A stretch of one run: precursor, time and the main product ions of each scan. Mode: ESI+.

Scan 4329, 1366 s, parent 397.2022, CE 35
129.076; 11
230.914; 33
249.037; 35
251.067; 15
375.797; 6
376.696; 100
378.229; 22
379.081; 62
387.151; 7
388.160; 6

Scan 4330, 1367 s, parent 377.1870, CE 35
127.081; 17
129.052; 37
230.956; 100
233.125; 6
248.951; 59
315.214; 6
317.165; 18
318.274; 8
340.973; 16
358.929; 59

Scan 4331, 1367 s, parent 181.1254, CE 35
57.081; 7
125.112; 100
136.052; 3
139.022; 10
145.155; 9
153.094; 7
164.146; 5

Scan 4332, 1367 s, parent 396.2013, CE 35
230.963; 9
232.017; 12
249.005; 23
250.076; 19
346.315; 7
352.146; 17
372.147; 8
373.259; 8
377.885; 100
386.904; 73

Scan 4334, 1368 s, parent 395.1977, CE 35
127.088; 4
129.096; 7
147.037; 6
231.110; 22
248.888; 48
333.097; 5
340.944; 5
359.024; 6
376.007; 12
376.877; 100

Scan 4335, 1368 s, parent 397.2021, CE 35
129.113; 14
230.968; 47
248.906; 68
251.083; 28
335.033; 12
358.863; 15
376.108; 21
376.771; 95
377.984; 14
378.889; 100

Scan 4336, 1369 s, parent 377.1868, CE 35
127.025; 20
129.011; 28
230.974; 100
233.005; 9
248.895; 55
317.194; 14
318.170; 10
341.037; 12
358.356; 9
359.038; 56

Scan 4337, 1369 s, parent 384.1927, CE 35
231.022; 19
249.179; 3
331.017; 17
348.150; 9
348.891; 56
366.103; 13
366.842; 100

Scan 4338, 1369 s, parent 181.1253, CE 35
163.130; 100

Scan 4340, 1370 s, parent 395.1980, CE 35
127.045; 4
129.102; 8
144.943; 6
147.105; 6
230.959; 28
248.920; 53
333.229; 6
341.129; 6
358.985; 9
376.699; 100

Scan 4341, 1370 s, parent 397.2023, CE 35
129.035; 20
148.880; 14
230.905; 51
248.907; 89
251.040; 45
335.131; 16
376.070; 27
376.789; 100
378.223; 40
379.045; 99

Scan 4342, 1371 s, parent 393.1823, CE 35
127.007; 16
144.989; 77
213.186; 3
231.227; 4
248.924; 3
324.061; 4
339.158; 3
357.185; 18
374.996; 100
384.098; 7

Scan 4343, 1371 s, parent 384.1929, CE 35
230.975; 16
248.963; 3
331.084; 12
348.234; 11
348.898; 47
366.778; 100

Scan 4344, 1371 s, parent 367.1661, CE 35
127.035; 4
213.048; 4
231.024; 44
248.988; 9
310.379; 4
330.927; 28
348.065; 11
348.828; 100

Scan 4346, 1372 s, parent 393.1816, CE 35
127.045; 22
144.985; 90
230.986; 5
249.137; 5
356.919; 20
374.964; 100

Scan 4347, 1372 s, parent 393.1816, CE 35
127.005; 6
129.067; 5
144.915; 13
147.081; 5
230.947; 20
248.914; 37
333.139; 5
341.039; 5
359.076; 7
376.814; 100

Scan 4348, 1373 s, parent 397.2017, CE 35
128.999; 17
148.904; 12
230.912; 49
248.873; 67
251.118; 25
335.084; 12
376.027; 16
376.717; 93
378.138; 19
378.943; 100

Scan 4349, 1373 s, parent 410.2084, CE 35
375.024; 4
392.293; 17
392.914; 100

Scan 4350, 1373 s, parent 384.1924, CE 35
231.035; 19
248.981; 4
330.987; 18
348.241; 16
348.891; 56
366.243; 25
366.890; 100

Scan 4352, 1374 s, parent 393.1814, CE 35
127.059; 20
144.983; 75
213.156; 3
231.048; 4
248.953; 4
357.011; 22
374.980; 100

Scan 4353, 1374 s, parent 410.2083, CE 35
375.060; 5
392.822; 100

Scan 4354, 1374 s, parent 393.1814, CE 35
127.040; 11
145.091; 38
146.047; 4
249.025; 4
357.105; 17
374.975; 100
376.145; 17
384.812; 5

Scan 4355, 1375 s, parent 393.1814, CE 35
127.089; 14
144.987; 48
146.155; 7
147.091; 7
231.039; 13
249.009; 22
356.980; 7
359.128; 9
376.202; 24
376.925; 100

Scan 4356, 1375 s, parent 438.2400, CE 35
126.947; 5
145.069; 42
231.068; 3
357.073; 16
375.144; 35
392.891; 100
420.120; 4

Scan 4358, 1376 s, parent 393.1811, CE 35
127.095; 22
145.042; 81
231.129; 4
249.067; 6
331.093; 3
338.985; 3
357.002; 22
374.385; 9
375.002; 100

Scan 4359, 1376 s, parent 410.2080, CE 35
375.022; 5
392.244; 12
392.912; 100

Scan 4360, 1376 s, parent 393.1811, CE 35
126.981; 13
127.975; 3
144.938; 57
145.942; 20
249.077; 5
356.992; 12
358.147; 7
374.457; 6
375.060; 100
376.042; 53

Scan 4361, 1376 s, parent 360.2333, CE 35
132.168; 18
159.128; 52
185.167; 21
187.087; 21
188.176; 75
205.107; 38
231.156; 50
255.124; 28
273.174; 100
301.235; 17

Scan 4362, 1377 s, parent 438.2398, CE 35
127.114; 6
144.956; 48
357.013; 19
374.968; 49
392.300; 11
392.962; 100
420.057; 5

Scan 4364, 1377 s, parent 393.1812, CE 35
127.010; 17
145.053; 75
213.061; 3
230.989; 4
248.980; 5
357.130; 20
374.927; 100

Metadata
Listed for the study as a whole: Physcomitrium patens, blank sample
MS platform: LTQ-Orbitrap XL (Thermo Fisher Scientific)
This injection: strain: Gransden; treatment: 18O treatment; organism: Physcomitrium patens
Project: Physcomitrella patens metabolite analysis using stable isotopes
